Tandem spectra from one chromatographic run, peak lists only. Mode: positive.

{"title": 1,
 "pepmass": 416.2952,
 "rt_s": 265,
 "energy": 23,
 "data": {"114.840": 244, "150.067": 250, "180.980": 244, "191.838": 311, "202.078": 999}}

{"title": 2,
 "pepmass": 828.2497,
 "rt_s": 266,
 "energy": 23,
 "data": {"86.971": 20, "116.066": 19, "149.024": 47, "193.050": 157, "202.078": 58, "235.097": 71, "357.747": 19, "376.038": 19, "431.961": 21, "468.103": 19, "478.977": 20, "577.133": 29, "811.223": 999, "812.228": 26}}

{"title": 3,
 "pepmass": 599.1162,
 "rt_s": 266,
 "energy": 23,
 "data": {"100.055": 7, "151.925": 7, "159.027": 7, "177.791": 8, "184.073": 60, "202.078": 31, "203.082": 8, "206.944": 7, "264.250": 8, "329.276": 7, "386.467": 8, "570.590": 7, "599.115": 999}}

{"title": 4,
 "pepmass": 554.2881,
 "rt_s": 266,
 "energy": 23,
 "data": {"91.109": 50, "107.093": 44, "147.894": 43, "170.080": 46, "189.844": 46, "201.164": 43, "202.077": 200, "395.823": 53, "413.268": 999}}

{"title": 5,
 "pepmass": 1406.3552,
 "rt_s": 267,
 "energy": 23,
 "data": {"193.050": 140, "202.078": 140, "385.093": 115, "429.118": 54, "577.131": 82, "621.164": 44, "769.179": 101, "791.157": 59, "813.203": 87, "983.203": 79, "984.204": 48, "1175.242": 62, "1389.329": 999, "1390.340": 139}}

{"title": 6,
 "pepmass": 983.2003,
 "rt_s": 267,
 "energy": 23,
 "data": {"202.078": 5, "983.200": 999}}

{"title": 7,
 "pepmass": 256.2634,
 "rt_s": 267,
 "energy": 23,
 "data": {"202.078": 5, "256.263": 999}}

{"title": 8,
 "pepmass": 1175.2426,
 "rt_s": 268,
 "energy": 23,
 "data": {"202.078": 11, "1175.242": 999}}

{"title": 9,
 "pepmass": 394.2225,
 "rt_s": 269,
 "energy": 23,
 "data": {"76.911": 136, "114.152": 148, "137.908": 197, "173.821": 178, "202.077": 999, "278.147": 157, "309.075": 172}}

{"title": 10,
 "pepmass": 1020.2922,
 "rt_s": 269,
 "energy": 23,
 "data": {"193.050": 124, "202.078": 94, "351.786": 33, "385.092": 97, "427.139": 62, "477.929": 31, "509.682": 33, "767.730": 34, "860.336": 33, "917.191": 45, "1003.265": 999, "1004.271": 70}}

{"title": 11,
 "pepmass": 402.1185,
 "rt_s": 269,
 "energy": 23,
 "data": {"54.929": 240, "150.113": 272, "189.207": 226, "202.078": 999, "283.264": 463, "360.184": 222, "395.915": 228}}

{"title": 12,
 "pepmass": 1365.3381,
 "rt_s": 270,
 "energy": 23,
 "data": {"193.050": 227, "202.078": 155, "385.092": 146, "386.096": 112, "387.101": 51, "491.757": 50, "578.137": 113, "579.142": 61, "771.188": 103, "772.185": 57, "1347.312": 166, "1348.313": 999, "1348.508": 80, "1349.326": 72}}

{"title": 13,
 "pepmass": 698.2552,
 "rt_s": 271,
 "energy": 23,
 "data": {"111.107": 215, "184.073": 589, "185.076": 247, "202.078": 999, "221.084": 422, "225.044": 198, "239.095": 255, "295.104": 372, "369.122": 441, "434.818": 198, "585.283": 264, "598.398": 201, "652.183": 235, "681.198": 310}}

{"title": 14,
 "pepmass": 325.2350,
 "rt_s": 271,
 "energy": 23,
 "data": {"60.924": 20, "137.129": 22, "152.006": 23, "202.078": 106, "203.084": 23, "220.089": 22, "304.154": 22, "325.235": 999}}

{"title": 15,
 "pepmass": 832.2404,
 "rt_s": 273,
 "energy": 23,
 "data": {"202.077": 292, "221.085": 112, "239.095": 109, "261.708": 77, "281.052": 154, "299.062": 279, "355.070": 999, "359.028": 115, "415.037": 161, "429.089": 144, "503.109": 73, "591.408": 75, "629.474": 74, "815.229": 87}}

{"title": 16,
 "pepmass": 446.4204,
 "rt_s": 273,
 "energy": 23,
 "data": {"53.930": 24, "62.951": 22, "114.134": 21, "116.015": 22, "124.070": 20, "158.943": 25, "161.175": 19, "170.190": 20, "202.078": 61, "209.200": 22, "294.946": 23, "301.346": 24, "429.147": 31, "446.421": 999}}

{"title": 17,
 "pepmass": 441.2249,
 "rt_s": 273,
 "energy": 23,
 "data": {"51.060": 19, "58.075": 24, "67.069": 23, "76.969": 19, "121.936": 20, "166.894": 18, "202.078": 76, "283.336": 22, "300.331": 21, "302.060": 18, "438.718": 19, "441.224": 999}}

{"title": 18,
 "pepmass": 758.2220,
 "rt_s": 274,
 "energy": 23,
 "data": {"167.056": 94, "184.074": 108, "202.078": 155, "221.085": 146, "225.043": 110, "239.095": 215, "281.051": 283, "295.104": 114, "299.062": 999, "355.070": 449, "359.028": 361, "415.036": 398, "429.088": 618, "503.107": 583}}

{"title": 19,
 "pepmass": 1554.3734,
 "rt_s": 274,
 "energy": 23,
 "data": {"193.049": 222, "202.078": 79, "385.092": 189, "424.833": 23, "576.540": 24, "577.134": 251, "769.177": 203, "961.216": 205, "1153.262": 43, "1258.607": 25, "1368.303": 38, "1493.335": 25, "1537.344": 999, "1538.352": 143}}

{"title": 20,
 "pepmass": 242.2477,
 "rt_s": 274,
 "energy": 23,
 "data": {"62.033": 7, "202.078": 32, "206.223": 6, "242.248": 999}}

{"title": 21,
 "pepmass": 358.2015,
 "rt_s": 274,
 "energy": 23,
 "data": {"202.077": 999, "358.201": 296}}

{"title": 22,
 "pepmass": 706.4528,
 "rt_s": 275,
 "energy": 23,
 "data": {"80.948": 212, "119.949": 203, "156.941": 218, "184.074": 650, "202.077": 999, "231.195": 227, "259.170": 487, "348.888": 206, "383.179": 222, "547.357": 233, "661.263": 391}}

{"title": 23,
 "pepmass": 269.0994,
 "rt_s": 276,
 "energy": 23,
 "data": {"202.078": 10, "269.099": 999}}

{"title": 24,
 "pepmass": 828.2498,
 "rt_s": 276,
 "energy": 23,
 "data": {"149.023": 44, "193.049": 90, "202.077": 35, "235.097": 65, "385.092": 12, "577.134": 22, "725.149": 19, "811.223": 999, "812.226": 30}}

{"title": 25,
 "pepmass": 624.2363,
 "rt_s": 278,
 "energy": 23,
 "data": {"184.073": 999, "202.078": 324, "265.009": 104, "283.020": 194, "356.346": 73, "426.189": 76, "443.253": 111, "444.256": 266, "524.504": 72, "606.309": 89}}

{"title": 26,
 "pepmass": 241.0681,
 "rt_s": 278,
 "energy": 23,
 "data": {"111.067": 220, "171.906": 168, "182.084": 215, "202.078": 999, "241.068": 260}}

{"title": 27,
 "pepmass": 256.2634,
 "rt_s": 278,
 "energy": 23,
 "data": {"256.263": 999}}

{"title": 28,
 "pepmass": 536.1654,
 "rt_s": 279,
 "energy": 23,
 "data": {"68.973": 174, "84.902": 202, "103.134": 195, "108.900": 230, "140.835": 191, "202.078": 999, "281.051": 230, "299.062": 887, "359.031": 297, "465.892": 209, "503.106": 380}}

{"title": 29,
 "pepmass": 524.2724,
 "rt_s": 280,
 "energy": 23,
 "data": {"104.107": 45, "105.110": 10, "122.989": 10, "164.008": 17, "167.980": 19, "184.073": 902, "185.077": 116, "186.077": 72, "202.077": 40, "203.081": 11, "463.219": 34, "481.232": 51, "506.351": 25, "524.272": 999}}

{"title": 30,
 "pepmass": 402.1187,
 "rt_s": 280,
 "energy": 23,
 "data": {"56.036": 255, "153.919": 209, "202.078": 999, "265.908": 213, "283.264": 388}}

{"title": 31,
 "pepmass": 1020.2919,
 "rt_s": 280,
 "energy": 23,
 "data": {"149.023": 27, "193.050": 144, "202.078": 71, "278.719": 20, "385.092": 127, "385.274": 24, "427.139": 79, "675.929": 29, "908.853": 22, "917.192": 40, "928.185": 20, "1003.266": 999, "1004.273": 84}}

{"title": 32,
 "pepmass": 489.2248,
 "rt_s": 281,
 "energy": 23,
 "data": {"133.087": 33, "193.890": 30, "202.078": 145, "222.967": 33, "300.988": 38, "365.107": 44, "400.985": 40, "418.993": 33, "489.225": 999}}

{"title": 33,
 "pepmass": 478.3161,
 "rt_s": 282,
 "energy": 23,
 "data": {"73.023": 257, "89.956": 270, "171.096": 246, "198.964": 274, "202.078": 999, "203.082": 275, "207.170": 288, "232.057": 279, "404.876": 273}}

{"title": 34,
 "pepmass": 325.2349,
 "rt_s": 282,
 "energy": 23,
 "data": {"65.941": 40, "184.807": 45, "202.077": 222, "325.235": 999}}

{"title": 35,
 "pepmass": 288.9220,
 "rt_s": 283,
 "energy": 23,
 "data": {"90.977": 351, "138.079": 259, "202.078": 999, "220.935": 756, "257.314": 267}}

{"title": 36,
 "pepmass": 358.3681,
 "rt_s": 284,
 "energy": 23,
 "data": {"202.077": 16, "358.368": 999}}

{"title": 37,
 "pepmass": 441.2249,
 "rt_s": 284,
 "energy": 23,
 "data": {"107.138": 19, "188.835": 18, "202.078": 62, "249.142": 19, "441.224": 999}}

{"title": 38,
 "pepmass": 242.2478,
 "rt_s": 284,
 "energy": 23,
 "data": {"202.078": 18, "242.248": 999}}

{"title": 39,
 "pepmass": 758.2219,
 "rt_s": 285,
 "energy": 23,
 "data": {"149.045": 161, "167.056": 152, "184.074": 164, "202.078": 167, "221.084": 193, "239.095": 167, "281.051": 404, "299.062": 999, "355.070": 455, "359.028": 338, "415.037": 410, "429.088": 586, "503.107": 556, "758.222": 121}}

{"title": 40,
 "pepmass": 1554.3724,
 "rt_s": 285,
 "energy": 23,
 "data": {"193.049": 180, "202.078": 78, "385.092": 231, "386.095": 41, "577.133": 132, "578.139": 61, "769.177": 79, "770.178": 48, "961.220": 94, "962.214": 142, "1292.381": 28, "1537.356": 58, "1538.347": 999, "1539.359": 48}}

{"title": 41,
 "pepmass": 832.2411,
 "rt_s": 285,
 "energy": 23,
 "data": {"164.941": 88, "184.074": 109, "202.078": 514, "221.084": 161, "239.096": 197, "255.885": 95, "260.808": 90, "281.052": 106, "299.062": 364, "355.070": 999, "415.037": 208, "429.089": 117, "503.108": 212, "662.807": 105}}

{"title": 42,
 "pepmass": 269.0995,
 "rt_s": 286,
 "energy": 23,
 "data": {"202.078": 9, "269.099": 999}}

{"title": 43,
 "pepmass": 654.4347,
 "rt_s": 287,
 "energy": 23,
 "data": {"73.971": 31, "184.073": 999, "189.206": 32, "202.078": 127, "243.254": 28, "282.927": 61, "305.245": 36, "520.026": 29, "608.224": 54, "654.433": 327}}

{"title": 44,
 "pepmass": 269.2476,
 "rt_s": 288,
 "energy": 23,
 "data": {"202.078": 937, "269.247": 999}}

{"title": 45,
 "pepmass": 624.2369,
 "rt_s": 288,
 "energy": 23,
 "data": {"67.100": 57, "82.018": 62, "123.953": 67, "156.040": 61, "156.060": 64, "184.073": 999, "202.077": 326, "229.909": 60, "238.001": 66, "239.095": 62, "255.298": 58, "444.257": 104, "479.656": 73, "514.484": 61}}

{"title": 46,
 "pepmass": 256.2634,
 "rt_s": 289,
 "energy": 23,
 "data": {"256.263": 999}}

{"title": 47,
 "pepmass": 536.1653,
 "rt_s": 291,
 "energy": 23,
 "data": {"63.025": 145, "69.102": 173, "119.013": 139, "184.073": 999, "202.077": 777, "281.052": 199, "299.062": 547, "316.305": 173, "346.007": 154, "415.037": 322, "481.254": 190, "503.108": 404, "513.558": 167}}

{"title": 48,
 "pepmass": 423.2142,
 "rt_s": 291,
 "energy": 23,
 "data": {"94.960": 31, "111.990": 29, "117.148": 32, "120.894": 31, "202.078": 154, "423.214": 999}}

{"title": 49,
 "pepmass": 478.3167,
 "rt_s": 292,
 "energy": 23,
 "data": {"95.956": 277, "99.955": 263, "113.046": 252, "149.110": 251, "194.133": 284, "202.077": 999, "203.084": 344, "254.005": 276, "275.841": 262, "308.116": 259, "309.147": 301}}

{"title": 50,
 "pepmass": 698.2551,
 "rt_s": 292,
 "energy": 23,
 "data": {"80.948": 46, "184.073": 999, "202.078": 186, "221.084": 108, "239.094": 57, "284.311": 53, "295.103": 114, "369.123": 93, "439.195": 52, "537.342": 117, "550.348": 77, "649.434": 60, "664.453": 541, "671.447": 46}}

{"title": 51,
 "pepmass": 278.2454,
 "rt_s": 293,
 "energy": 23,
 "data": {"93.093": 101, "95.948": 92, "96.095": 110, "150.160": 98, "202.078": 482, "212.862": 90, "278.245": 999}}

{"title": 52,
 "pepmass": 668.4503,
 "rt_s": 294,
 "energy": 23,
 "data": {"70.998": 176, "123.949": 164, "132.896": 148, "184.073": 999, "202.078": 552, "246.845": 167, "368.239": 159, "475.937": 172, "609.318": 200, "636.425": 241, "668.446": 172}}

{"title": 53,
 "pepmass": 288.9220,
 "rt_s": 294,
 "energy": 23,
 "data": {"90.977": 503, "148.980": 301, "202.078": 999, "220.935": 759, "231.961": 312, "253.056": 308, "256.263": 342}}

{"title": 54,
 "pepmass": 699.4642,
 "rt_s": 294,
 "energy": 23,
 "data": {"81.908": 94, "88.978": 111, "149.037": 98, "152.116": 102, "184.073": 999, "185.077": 117, "202.077": 488, "209.067": 87, "295.103": 126, "296.101": 104, "370.125": 103, "640.369": 188, "665.456": 434}}

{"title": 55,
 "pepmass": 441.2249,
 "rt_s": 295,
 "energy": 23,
 "data": {"202.078": 98, "441.224": 999}}

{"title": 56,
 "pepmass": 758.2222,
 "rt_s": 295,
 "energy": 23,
 "data": {"167.056": 62, "184.073": 162, "202.078": 121, "221.085": 160, "239.095": 236, "281.051": 242, "295.103": 76, "299.062": 999, "355.070": 365, "359.028": 360, "415.037": 294, "429.089": 582, "503.108": 508, "758.221": 67}}

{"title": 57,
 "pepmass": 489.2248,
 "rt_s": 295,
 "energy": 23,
 "data": {"59.070": 32, "92.951": 28, "136.948": 31, "202.078": 176, "344.954": 32, "400.985": 45, "418.996": 50, "489.225": 999}}

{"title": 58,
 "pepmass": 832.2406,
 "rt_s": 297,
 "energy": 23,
 "data": {"181.108": 72, "184.073": 98, "202.078": 285, "203.086": 69, "221.085": 149, "239.095": 148, "281.052": 145, "294.831": 73, "299.062": 283, "315.726": 85, "355.070": 999, "359.029": 112, "429.089": 105, "489.055": 88}}

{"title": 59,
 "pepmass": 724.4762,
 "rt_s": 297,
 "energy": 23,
 "data": {"118.009": 54, "184.073": 999, "193.899": 40, "202.078": 178, "314.980": 47, "320.909": 45, "334.940": 39, "563.358": 100, "647.456": 73, "675.444": 74, "690.470": 446}}

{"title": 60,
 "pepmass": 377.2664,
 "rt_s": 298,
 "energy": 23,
 "data": {"73.925": 14, "117.922": 13, "202.078": 56, "203.083": 14, "282.206": 13, "291.874": 13, "305.753": 13, "377.266": 999}}

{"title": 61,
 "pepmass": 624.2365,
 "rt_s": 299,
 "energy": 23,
 "data": {"71.039": 103, "73.876": 114, "102.980": 117, "184.073": 999, "185.077": 291, "202.078": 443, "221.084": 99, "239.094": 155, "239.858": 99, "294.301": 134, "318.812": 102, "396.743": 127, "400.249": 94, "451.739": 113}}

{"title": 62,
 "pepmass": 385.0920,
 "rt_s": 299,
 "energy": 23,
 "data": {"202.078": 124, "202.088": 18, "244.956": 17, "341.066": 19, "359.076": 28, "385.092": 999}}

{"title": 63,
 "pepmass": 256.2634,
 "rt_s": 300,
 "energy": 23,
 "data": {"256.263": 999}}

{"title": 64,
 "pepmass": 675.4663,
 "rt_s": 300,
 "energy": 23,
 "data": {"85.909": 35, "93.908": 29, "184.073": 999, "185.077": 47, "202.078": 138, "221.139": 33, "229.253": 33, "302.185": 35, "325.005": 36, "433.187": 82, "490.252": 64, "528.305": 57, "614.224": 39}}

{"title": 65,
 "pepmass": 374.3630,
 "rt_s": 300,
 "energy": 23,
 "data": {"60.897": 11, "166.957": 12, "202.077": 49, "203.082": 14, "255.222": 10, "374.363": 999}}

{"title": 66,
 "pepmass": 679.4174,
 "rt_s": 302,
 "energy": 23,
 "data": {"95.947": 9, "184.073": 117, "202.078": 32, "257.745": 8, "325.674": 8, "408.312": 8, "409.369": 8, "417.949": 9, "567.217": 10, "581.786": 10, "679.418": 999}}

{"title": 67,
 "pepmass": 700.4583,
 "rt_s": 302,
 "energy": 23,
 "data": {"103.910": 34, "130.971": 33, "184.073": 274, "202.078": 137, "219.175": 38, "293.120": 142, "322.975": 34, "438.142": 35, "441.172": 120, "458.185": 46, "459.141": 49, "459.182": 999, "459.220": 73, "700.454": 204}}

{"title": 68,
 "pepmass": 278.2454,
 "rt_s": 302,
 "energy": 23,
 "data": {"68.027": 215, "91.066": 241, "145.813": 277, "149.023": 723, "202.078": 999, "257.009": 234, "258.739": 246}}

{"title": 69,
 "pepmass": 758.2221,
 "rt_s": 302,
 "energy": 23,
 "data": {"202.078": 148, "221.085": 160, "239.094": 156, "281.051": 380, "299.062": 999, "300.063": 113, "355.070": 435, "359.029": 233, "415.037": 249, "429.089": 816, "430.089": 182, "503.107": 952, "504.108": 305, "758.222": 450}}

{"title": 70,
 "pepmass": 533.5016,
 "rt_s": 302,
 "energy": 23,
 "data": {"180.190": 95, "202.078": 537, "237.951": 111, "251.717": 100, "256.157": 101, "265.817": 93, "391.319": 194, "392.324": 999, "465.098": 95}}

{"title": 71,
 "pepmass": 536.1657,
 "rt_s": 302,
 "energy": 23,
 "data": {"104.107": 787, "184.073": 999, "192.935": 174, "198.086": 161, "202.078": 682, "281.051": 219, "299.062": 637, "357.090": 178, "415.036": 484, "435.224": 174, "435.897": 149, "518.360": 264}}

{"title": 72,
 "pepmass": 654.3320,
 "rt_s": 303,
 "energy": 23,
 "data": {"79.875": 81, "141.961": 83, "184.073": 999, "202.078": 344, "228.013": 84, "274.724": 95, "387.418": 94, "622.407": 581}}

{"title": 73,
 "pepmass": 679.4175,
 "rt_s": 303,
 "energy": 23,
 "data": {"80.011": 56, "123.946": 60, "162.848": 57, "184.073": 999, "202.078": 209, "203.085": 84, "264.325": 52, "287.139": 62, "291.734": 51, "336.269": 52, "495.403": 216, "646.545": 61, "648.424": 174, "679.413": 102}}

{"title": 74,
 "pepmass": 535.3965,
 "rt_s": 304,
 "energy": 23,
 "data": {"57.968": 6, "82.014": 7, "184.073": 10, "196.890": 6, "202.078": 23, "202.809": 7, "299.062": 11, "367.764": 7, "468.555": 6, "474.915": 6, "535.397": 999}}

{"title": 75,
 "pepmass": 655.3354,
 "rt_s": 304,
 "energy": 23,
 "data": {"184.073": 947, "198.815": 232, "202.078": 999, "623.416": 330}}

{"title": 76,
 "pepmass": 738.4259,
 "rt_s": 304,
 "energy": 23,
 "data": {"102.128": 999, "184.074": 123, "202.078": 130, "242.965": 26, "548.630": 32, "671.610": 39}}

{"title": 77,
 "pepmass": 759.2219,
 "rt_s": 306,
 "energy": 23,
 "data": {"184.074": 184, "202.078": 276, "281.051": 245, "282.051": 198, "299.062": 790, "300.062": 303, "355.070": 263, "356.071": 209, "359.029": 149, "429.089": 484, "430.089": 433, "503.108": 352, "504.108": 999, "759.222": 781}}

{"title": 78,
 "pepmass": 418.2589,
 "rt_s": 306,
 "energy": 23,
 "data": {"82.915": 248, "188.131": 214, "202.078": 999, "203.082": 300, "363.171": 248}}

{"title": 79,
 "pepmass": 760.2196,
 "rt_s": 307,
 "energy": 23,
 "data": {"184.073": 999, "202.078": 388, "281.052": 376, "299.062": 857, "300.063": 444, "355.071": 370, "357.066": 280, "361.028": 326, "417.036": 356, "429.089": 405, "430.090": 307, "431.089": 443, "504.110": 334, "505.107": 510}}

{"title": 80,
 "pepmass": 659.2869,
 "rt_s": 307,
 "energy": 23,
 "data": {"103.068": 19, "132.098": 24, "184.074": 27, "202.077": 85, "203.082": 21, "372.748": 26, "409.349": 21, "659.287": 999}}

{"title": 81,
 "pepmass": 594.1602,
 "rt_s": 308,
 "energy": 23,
 "data": {"82.113": 87, "130.893": 95, "136.026": 84, "184.073": 512, "202.078": 350, "202.842": 96, "303.060": 95, "327.668": 95, "465.235": 165, "526.287": 999, "577.133": 539}}

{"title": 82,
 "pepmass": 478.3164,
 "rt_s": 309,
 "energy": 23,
 "data": {"52.016": 246, "96.874": 239, "202.078": 999, "337.941": 246}}

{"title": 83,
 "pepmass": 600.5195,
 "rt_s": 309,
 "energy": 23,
 "data": {"161.120": 263, "184.073": 448, "202.078": 999, "598.152": 280}}

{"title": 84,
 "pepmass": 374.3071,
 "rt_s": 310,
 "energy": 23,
 "data": {"123.866": 198, "181.186": 195, "202.077": 999}}

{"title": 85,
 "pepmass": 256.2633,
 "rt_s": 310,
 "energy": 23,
 "data": {"256.263": 999}}

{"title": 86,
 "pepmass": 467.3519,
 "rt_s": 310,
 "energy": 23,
 "data": {"202.078": 12, "467.352": 999}}

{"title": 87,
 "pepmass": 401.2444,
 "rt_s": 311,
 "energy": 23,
 "data": {"145.048": 19, "202.078": 45, "203.081": 9, "236.151": 9, "239.238": 14, "330.290": 9, "401.245": 999}}

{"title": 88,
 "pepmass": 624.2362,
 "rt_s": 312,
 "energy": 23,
 "data": {"67.075": 180, "82.096": 172, "125.143": 183, "141.976": 171, "175.997": 172, "184.074": 870, "185.077": 173, "200.816": 167, "202.078": 999, "239.095": 231, "249.102": 153, "277.131": 190, "316.682": 170, "506.794": 169}}

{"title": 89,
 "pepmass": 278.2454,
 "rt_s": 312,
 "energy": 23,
 "data": {"53.862": 52, "58.614": 47, "68.686": 46, "144.223": 45, "147.569": 50, "202.078": 201, "278.245": 999}}

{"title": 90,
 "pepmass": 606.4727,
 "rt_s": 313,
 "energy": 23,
 "data": {"65.901": 25, "147.000": 27, "184.073": 61, "193.049": 33, "202.078": 138, "249.112": 135, "458.006": 34, "484.777": 36, "606.472": 999}}

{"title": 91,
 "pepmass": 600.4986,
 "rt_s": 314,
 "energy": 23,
 "data": {"86.865": 181, "108.958": 192, "165.823": 213, "184.073": 534, "202.078": 999, "286.805": 265, "294.036": 210, "300.232": 196, "501.702": 195, "554.981": 218}}

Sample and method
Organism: Homo sapiens
Instrument: Thermo Orbitrap Exploris 240
Sample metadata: treatment: HCMV infection (TB40/E-GFP); material: cultured fibroblast cells; strain: HFF-hTERT fibroblasts; time: 24 hours post infection; sample source: Primary human fibroblast cells (HFF)
Project: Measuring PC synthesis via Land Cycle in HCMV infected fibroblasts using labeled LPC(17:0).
